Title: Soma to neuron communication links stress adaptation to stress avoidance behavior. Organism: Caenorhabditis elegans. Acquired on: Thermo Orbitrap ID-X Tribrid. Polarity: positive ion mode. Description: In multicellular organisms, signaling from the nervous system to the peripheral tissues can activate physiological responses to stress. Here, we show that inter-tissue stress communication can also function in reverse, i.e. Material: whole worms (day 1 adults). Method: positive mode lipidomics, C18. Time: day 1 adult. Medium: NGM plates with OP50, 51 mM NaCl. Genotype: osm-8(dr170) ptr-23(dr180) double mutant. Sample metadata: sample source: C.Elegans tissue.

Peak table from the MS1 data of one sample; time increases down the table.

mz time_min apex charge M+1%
774.6005 14.77 1.2e7 1 48
822.5979 14.77 4.4e6 1 52
858.6691 14.77 3.8e6 1 52
716.5589 14.87 3.2e6 1 45
658.5983 14.87 2.3e6 1 44
713.6037 14.92 5.3e6 1 45
677.5324 14.92 3.2e6 1 38
672.5773 14.95 2.0e7 1 43
700.6083 14.95 1.4e7 1 46
732.5536 14.95 8.6e6 1 48
742.6555 14.95 2.6e6 1 50
794.5692 14.95 2.4e6 1 48
728.5588 15.00 5.1e6 1 43
762.6005 15.00 1.8e6 1 48
770.5692 15.05 4.9e6 1 49
759.6371 15.08 9.7e6 1 47
754.5738 15.08 2.1e6 1 47
814.6317 15.10 9.9e6 1 51
826.6317 15.10 8.9e6 1 50
702.5433 15.13 2.0e6 1 46
752.5586 15.18 8.7e6 1 50
742.5746 15.20 3.9e6 1 50
772.6255 15.25 3.0e6 1 48
730.5745 15.28 4.8e6 1 47
789.6476 15.30 7.7e7 1 49
758.5690 15.30 1.8e7 1 47
762.6005 15.30 2.8e6 1 42
732.5537 15.33 9.0e6 1 45
846.6690 15.33 2.2e6 1 51
788.6160 15.35 3.2e7 1 47
704.5589 15.43 4.3e6 1 43
728.5588 15.48 2.6e7 1 44
622.5405 15.48 1.6e6 1 44
754.5742 15.51 2.7e6 1 50
804.6557 15.53 3.6e6 1 51
690.5431 15.53 2.3e6 1 41
821.6740 15.56 2.3e6 1 52
704.5588 15.63 1.9e6 1 46
672.5562 15.73 3.9e6 1 49
730.5743 15.76 3.1e7 1 47
772.5848 15.76 1.7e6 1 51
1460.1418 15.76 1.6e6 1 85
692.5589 15.81 1.8e6 1 44
742.5745 15.81 1.7e6 1 53
746.5691 15.84 2.1e7 1 47
716.5587 15.86 1.1e7 1 42
776.6161 15.86 5.0e6 1 49
803.6634 15.86 3.0e6 1 52
754.5742 15.89 9.2e6 1 49
786.6367 15.89 4.5e6 1 50
814.6314 15.91 2.9e7 1 50
872.6848 15.91 1.9e6 1 47
773.6528 15.96 5.2e7 1 49
795.6348 15.96 2.1e6 1 50
628.5875 15.96 1.6e6 1 42
636.5562 15.99 3.2e6 1 45
714.6241 16.01 7.9e6 1 47
742.6556 16.01 4.0e6 1 49
511.5085 16.04 1.7e6 1 35
744.5904 16.06 2.4e6 1 52
772.5854 16.06 1.7e6 - -
786.6449 16.11 2.4e7 1 49
718.5747 16.11 9.5e6 1 48
669.6027 16.11 9.2e6 1 44
714.6605 16.11 8.1e6 1 46
727.6557 16.11 4.3e6 1 50
686.6293 16.11 3.5e6 1 48
742.5747 16.11 2.8e6 1 47
772.6210 16.11 2.5e6 1 48
768.6340 16.11 2.2e6 1 53
803.6630 16.14 2.0e7 1 49
716.5587 16.16 9.0e6 1 46
756.5899 16.16 3.8e6 1 51
660.5561 16.21 1.3e7 1 45
688.5875 16.21 3.0e6 1 48
665.5116 16.21 2.0e6 1 49
731.6061 16.24 2.0e6 1 50
772.5848 16.26 3.8e6 1 52
835.6896 16.34 7.3e6 1 53
605.5844 16.34 4.9e6 1 45
679.4307 16.34 2.3e6 1 46
724.4886 16.34 1.6e6 1 49
744.5900 16.37 2.3e7 1 46
828.6475 16.37 4.0e6 1 54
662.5721 16.37 1.6e6 1 46
802.6316 16.39 1.1e7 1 50
774.6369 16.39 5.5e6 1 50
718.5744 16.42 1.7e7 1 44
700.6083 16.52 2.0e7 1 47
728.6397 16.52 1.3e7 1 45
741.6349 16.52 4.4e6 1 47
756.5899 16.52 3.4e6 1 50
705.5638 16.52 2.7e6 1 47
770.6865 16.52 2.7e6 1 50
775.6684 16.54 3.4e6 1 45
558.5091 16.54 3.2e6 1 45
760.5848 16.54 2.3e6 1 48
730.5743 16.57 1.0e8 1 46
610.5768 16.57 9.0e6 1 48
1460.1416 16.57 8.6e6 1 90
592.5662 16.57 4.3e6 1 41
817.6790 16.60 1.3e7 1 52
752.5560 16.60 2.0e6 1 46
525.4877 16.62 5.1e6 1 38
570.5456 16.62 4.2e6 1 38
542.5143 16.62 3.6e6 1 38
624.5561 16.65 3.2e6 1 44
642.6029 16.70 1.1e7 1 44
787.6683 16.70 8.3e6 1 50
758.6057 16.72 2.7e6 1 50
760.5848 16.77 4.4e6 1 48
756.5902 16.77 2.9e6 1 47
732.5900 16.80 8.0e7 1 44
800.6608 16.80 5.8e6 1 50
1464.1726 16.80 5.2e6 1 92
817.6786 16.82 4.0e7 1 50
816.6474 16.82 3.1e6 1 50
790.6311 16.85 1.8e6 1 39
786.6005 16.90 2.3e6 1 48
832.6870 16.95 5.1e6 1 53
436.3421 16.97 1.9e6 1 28
572.5248 17.00 5.9e6 1 37
758.6055 17.00 5.2e6 1 48
849.7051 17.00 2.2e6 1 56
1127.0161 17.00 1.8e6 - -
638.5718 17.02 5.0e6 1 44
600.5561 17.02 4.6e6 1 42
746.6084 17.05 1.6e6 1 54
801.6842 17.10 1.9e6 1 50
1059.6475 17.10 1.9e6 1 76
662.5720 17.13 1.6e6 1 52
774.6005 17.15 5.4e6 1 45
744.5900 17.18 1.1e7 1 47
814.6766 17.18 4.0e6 1 52
594.5821 17.18 3.6e6 1 41
720.5902 17.18 1.6e6 1 46
624.5925 17.23 4.8e7 1 44
742.6552 17.23 2.9e7 1 49
606.5819 17.23 1.9e7 1 44
770.6865 17.23 1.2e7 1 51
831.6947 17.23 4.3e6 1 57
783.6818 17.23 3.2e6 1 42
646.5744 17.23 2.8e6 1 46
812.7336 17.23 1.9e6 1 54
669.6505 17.23 1.9e6 1 45
768.6709 17.23 1.8e6 1 56
1248.1780 17.23 1.8e6 1 82
801.6840 17.33 7.9e6 1 52
656.6187 17.33 3.9e6 1 45
742.6917 17.35 1.1e7 1 50
697.6338 17.35 8.7e6 1 45
714.6606 17.35 4.0e6 1 49
794.6078 17.35 2.8e6 1 56
755.6868 17.35 2.7e6 1 48
784.7387 17.35 2.0e6 1 55
719.6159 17.35 1.9e6 1 49
740.6763 17.35 1.8e6 1 47
814.6762 17.38 1.4e7 1 55
746.6058 17.41 8.6e6 1 47
744.5899 17.41 3.9e6 1 47
774.6005 17.41 2.3e6 1 46
831.6945 17.43 9.0e6 1 52
800.6164 17.48 2.2e6 1 52
846.7024 17.51 1.7e6 1 58
638.6082 17.58 2.3e6 1 43
863.7208 17.58 1.6e6 1 57
746.6057 17.61 6.1e6 1 47
800.6608 17.63 1.9e6 1 51
728.6398 17.68 3.1e6 1 43
756.6709 17.68 2.3e6 1 54
670.6345 17.68 2.1e6 1 46
788.6161 17.71 3.4e6 1 46
828.6922 17.71 2.9e6 1 50
758.6056 17.71 2.1e6 1 45
630.5794 17.76 2.0e6 1 42
608.5976 17.79 1.8e7 1 43
638.6080 17.79 1.5e7 1 45
620.5975 17.79 5.6e6 1 44
590.5869 17.79 3.8e6 1 44
652.5874 17.81 2.5e6 1 39
670.6343 17.86 1.2e7 1 44
553.5190 17.89 5.5e6 1 34
598.5768 17.89 5.0e6 1 44
570.5455 17.89 4.7e6 1 41
640.6240 17.89 2.1e6 1 44
815.6998 17.89 2.0e6 1 52
611.5720 17.89 1.8e6 1 47
828.6921 17.91 3.7e6 1 57
788.6161 17.91 2.4e6 1 53
845.7099 17.96 4.7e6 1 53
808.6235 18.04 5.3e6 1 58
706.5978 18.09 1.8e6 1 46
652.6237 18.12 9.7e6 1 46
634.6132 18.12 3.1e6 1 46
674.6055 18.12 1.7e6 - -
744.5922 18.17 1.2e7 1 55
772.6234 18.17 4.5e6 1 54
610.6131 18.17 3.4e6 1 43
770.6864 18.19 7.5e6 1 51
798.7178 18.19 3.4e6 1 58
802.6317 18.19 2.3e6 1 49
684.6498 18.19 1.7e6 - -
668.5822 18.22 2.2e6 1 41
647.4586 18.27 7.8e7 1 47
652.6236 18.29 3.6e7 1 44
634.6132 18.29 1.1e7 1 46
622.6134 18.29 4.3e6 1 51
674.6054 18.29 3.0e6 1 47
739.7286 18.29 2.3e6 1 54
697.6815 18.29 2.2e6 1 50
770.7231 18.32 2.3e6 1 55
725.6652 18.32 1.7e6 1 49
684.6498 18.37 3.8e6 1 48
842.7077 18.37 2.0e6 1 57
720.6136 18.37 1.7e6 1 44
814.6705 18.57 8.8e6 1 59
694.5978 18.57 7.3e6 1 47
666.6394 18.57 6.8e6 1 45
648.6289 18.57 1.9e6 1 50
636.6290 18.57 1.9e6 1 45
722.6294 18.60 2.6e6 1 53
756.6709 18.62 3.2e6 1 51
784.7023 18.62 2.5e6 1 58
666.6394 18.75 8.2e6 1 46
636.6289 18.75 6.8e6 1 47
648.6289 18.75 2.5e6 1 48
698.6655 18.80 3.4e6 1 46
708.6134 18.83 5.0e6 1 49
736.6451 18.83 2.3e6 1 59
626.6081 18.90 3.0e6 1 42
598.5769 18.90 2.7e6 1 42
581.5503 18.90 2.3e6 1 42
680.6550 18.98 3.4e6 1 45
962.7234 19.03 2.4e6 1 64
780.6287 19.05 5.7e6 1 58
722.6292 19.05 2.8e6 1 51
638.6445 19.08 2.2e6 1 49
734.6293 19.08 1.9e6 1 48
696.6135 19.11 2.3e6 1 46
680.6548 19.16 5.1e6 1 49
722.6292 19.23 2.0e6 1 50
748.6446 19.31 4.4e6 1 48
776.6763 19.31 2.1e6 1 53
714.6393 19.33 3.5e6 1 51
742.6708 19.33 1.8e6 1 54
694.6706 19.38 2.7e6 1 49
722.6292 19.41 2.0e6 1 51
900.7069 19.44 2.3e6 1 57
812.6546 19.46 5.6e7 1 59
840.6857 19.46 1.6e7 1 65
817.6101 19.46 4.3e6 1 55
853.6810 19.46 3.7e6 1 55
882.7328 19.46 3.1e6 1 72
795.6284 19.46 2.8e6 1 62
838.6699 19.46 2.3e6 1 68
748.6446 19.56 2.6e6 1 55
736.6448 19.59 3.5e6 1 50
724.6448 19.61 1.8e6 1 48
940.7387 19.69 3.4e6 1 71
676.6600 19.69 1.9e6 1 46
762.6601 19.74 1.4e7 1 53
790.6919 19.74 4.9e6 1 55
902.7228 19.79 4.5e6 1 62
788.6760 19.81 2.5e6 1 53
750.6602 19.87 8.1e6 1 49
778.6877 19.87 2.6e6 1 60
804.7076 19.92 4.3e6 - -
916.7385 19.92 2.1e6 1 66
852.7072 19.94 3.3e6 1 58
928.7382 19.97 1.2e7 1 69
802.6916 19.97 5.1e6 1 59
742.6706 19.97 2.5e6 1 50
956.7699 19.97 2.0e6 1 74
666.6395 19.97 1.9e6 1 45
878.7227 19.99 4.4e6 1 58
814.6917 19.99 3.0e6 1 59
738.6605 19.99 2.0e6 1 43
692.6549 20.04 9.0e6 1 47
764.6759 20.04 8.1e6 1 54
720.6864 20.04 3.9e6 1 50
762.7332 20.04 3.3e6 1 53
776.7486 20.04 1.6e6 1 53
942.7544 20.07 1.0e7 1 70
840.7071 20.07 3.9e6 1 59
776.6758 20.09 2.0e7 1 51
866.7228 20.09 4.2e6 1 56
916.7385 20.09 3.3e6 1 68
846.7542 20.09 2.1e6 1 57
904.7384 20.12 6.2e6 1 67
828.7073 20.12 4.5e6 1 59
892.7384 20.12 3.7e6 1 66
678.6757 20.14 5.3e6 1 53
748.7538 20.14 3.9e6 1 55
752.6759 20.14 3.4e6 1 53
706.7068 20.14 2.2e6 1 56
762.7695 20.14 2.1e6 1 47
854.7227 20.17 7.3e6 1 60
918.7538 20.19 5.4e6 1 65
860.7697 20.19 3.8e6 1 60
704.6912 20.19 3.3e6 1 54
774.7695 20.19 1.9e6 1 60
790.6913 20.22 4.3e7 1 55
818.7232 20.22 8.7e6 1 59
795.6469 20.22 1.6e6 1 54
816.7071 20.25 1.1e7 1 58
930.7538 20.25 5.7e6 1 73
944.7698 20.27 5.3e6 1 66
680.6548 20.30 6.9e6 1 51
750.7330 20.30 4.1e6 1 55
663.6284 20.30 2.8e6 1 56
708.6867 20.30 2.8e6 1 60
706.6706 20.30 2.3e6 1 48
778.6914 20.32 2.1e7 1 57
880.7383 20.32 1.4e7 1 65
842.7227 20.32 9.1e6 1 59
848.7697 20.32 2.5e6 1 62
956.7699 20.35 5.4e6 1 75
906.7539 20.37 1.9e7 1 63
830.7229 20.37 1.5e7 1 65
934.7821 20.37 3.1e6 1 64
694.6705 20.40 2.4e7 1 48
764.7488 20.40 1.1e7 1 58
766.6917 20.40 7.3e6 1 54
722.7022 20.40 7.1e6 1 51
778.7645 20.40 6.0e6 1 61
677.6440 20.40 5.9e6 1 48
735.6972 20.40 2.5e6 1 46
792.7072 20.42 2.4e7 1 58
868.7383 20.42 2.2e7 1 59
692.6913 20.42 2.5e6 1 49
996.8350 20.42 2.4e6 1 75
920.7695 20.45 1.7e7 1 68
856.7384 20.45 1.2e7 1 63
932.7695 20.45 5.9e6 1 71
720.6864 20.45 5.7e6 1 59
790.7646 20.45 2.9e6 1 45
762.7694 20.45 2.3e6 1 71
804.7793 20.45 1.8e6 - -
748.7175 20.45 1.7e6 1 52
804.7070 20.47 4.4e7 1 57
874.7852 20.47 5.0e6 1 62
780.7073 20.50 1.3e7 1 50
946.7854 20.50 4.9e6 1 72
958.7855 20.50 2.4e6 1 63
952.8327 20.50 1.9e6 1 60
998.8500 20.50 1.9e6 1 58
882.7539 20.52 2.6e7 1 62
706.7069 20.52 5.4e6 1 44
776.7852 20.52 4.5e6 1 63
790.8009 20.52 2.6e6 1 65
734.7386 20.52 1.7e6 - -
818.7226 20.55 8.8e7 1 56
894.7538 20.55 1.9e7 1 70
888.8009 20.55 9.4e6 1 69
844.7382 20.58 3.3e7 1 61
914.8166 20.58 3.1e6 1 60
768.7072 20.60 3.5e6 1 59
806.7227 20.63 5.5e7 1 56
908.7694 20.63 3.7e7 1 67
876.8011 20.63 8.3e6 1 66
978.8482 20.63 2.0e6 1 66
858.7539 20.65 3.8e7 1 59
870.7539 20.65 2.1e7 1 60
934.7851 20.65 8.8e6 1 60
708.6862 20.65 7.6e6 1 50
778.7645 20.65 6.1e6 1 61
928.8319 20.65 3.7e6 1 66
736.7180 20.65 3.0e6 1 47
691.6597 20.65 2.0e6 1 58
940.8325 20.65 1.9e6 1 71
992.8636 20.65 1.8e6 1 66
922.7850 20.68 2.3e7 1 64
782.7222 20.68 4.3e6 1 57
950.8159 20.68 2.4e6 1 64
820.7385 20.70 6.4e7 1 56
884.7695 20.70 2.9e7 1 65
794.7230 20.70 2.7e7 1 56
890.8167 20.70 1.0e7 1 62
792.7802 20.70 5.2e6 1 55
864.8012 20.70 5.1e6 1 62
954.8481 20.70 3.5e6 1 66
948.8012 20.70 2.8e6 1 75
960.8009 20.70 1.8e6 1 79
896.7694 20.73 2.5e7 1 62
722.7020 20.73 7.0e6 1 54
968.8639 20.73 2.5e6 1 71
807.7990 20.73 2.3e6 - -
966.8479 20.73 2.1e6 1 66
750.7334 20.73 1.9e6 1 56
832.7383 20.75 7.1e7 1 58
902.8169 20.75 9.9e6 1 62
980.8638 20.75 2.1e6 1 76
808.7386 20.78 5.1e7 1 52
910.7851 20.78 2.2e7 1 63
878.8168 20.78 1.0e7 1 65
994.8794 20.78 1.6e6 1 67
846.7538 20.80 1.3e8 1 55
916.8320 20.80 1.8e7 1 68
924.7991 20.80 7.9e6 1 69
892.8322 20.80 7.6e6 1 62
